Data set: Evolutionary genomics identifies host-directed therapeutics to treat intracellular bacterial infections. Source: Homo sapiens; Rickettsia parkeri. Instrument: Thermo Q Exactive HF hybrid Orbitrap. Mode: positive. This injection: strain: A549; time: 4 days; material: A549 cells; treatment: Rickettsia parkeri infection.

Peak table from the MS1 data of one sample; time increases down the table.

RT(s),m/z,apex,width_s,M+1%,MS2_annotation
365,784.6208,2.2e7,7,47,C45H87NO7P+
366,796.6215,2.6e8,5,50,
366,1542.2208,1.9e7,5,99,
366,732.5909,1.3e7,4,37,PC O-33:1; C41H82NO7P [M+H]+
366,772.6216,1.1e9,7,49,
366,822.6372,5.7e7,5,53,PC O-40:5; C48H88NO7P [M+H]+
366,1544.2346,3.9e7,5,76,
366,1568.2364,1.4e7,4,93,
368,794.5695,1.8e7,5,47,C45H81NO8P+
368,782.6059,1.2e7,5,54,
369,826.6320,1.7e7,8,58,
369,1474.1595,1.6e7,5,86,
369,1404.0805,1.8e7,4,84,
370,702.5437,3.9e8,5,45,
370,735.6095,2.3e7,5,26,
371,812.6166,3.5e8,5,51,PC 38:3; C46H86NO8P [M+H]+
371,798.6368,1.4e8,6,50,PC O-38:3; C46H88NO7P [M+H]+
371,838.6323,8.7e7,7,53,
371,734.6061,5.2e7,5,-,PC O-33:0; C41H84NO7P [M+H]+
371,1454.0952,3.3e7,4,80,
371,732.5544,2.5e7,6,46,
372,785.6542,7.5e7,5,52,SM 40:2;O2; C45H89N2O6P [M+H]+
372,864.6478,1.9e7,10,60,PC 42:5; C50H90NO8P [M+H]+
372,752.5594,3.7e8,5,50,
372,1504.1088,1.5e7,4,101,
372,759.6391,4.2e7,5,33,SM 38:1;O2; C43H87N2O6P [M+H]+
373,1514.1524,1.6e7,5,88,
373,770.5694,4.2e7,12,52,C43H80NO8P [M+H]+
373,778.5746,1.9e7,5,52,
373,820.6213,1.7e7,5,52,C48H86NO7P [M+H]+
373,1524.1871,1.4e7,7,95,
374,762.6010,6.3e8,5,46,
374,728.5593,1.1e8,6,47,
374,784.6209,1.7e7,5,-,C45H87NO7P+
374,1540.1668,1.6e7,4,98,
375,1550.2096,4.2e7,4,92,
375,1560.2315,1.4e7,5,92,
375,758.6059,3.6e7,5,43,C43H85NO7P+
376,1516.1656,1.8e7,9,88,
377,788.6166,3.2e9,6,49,
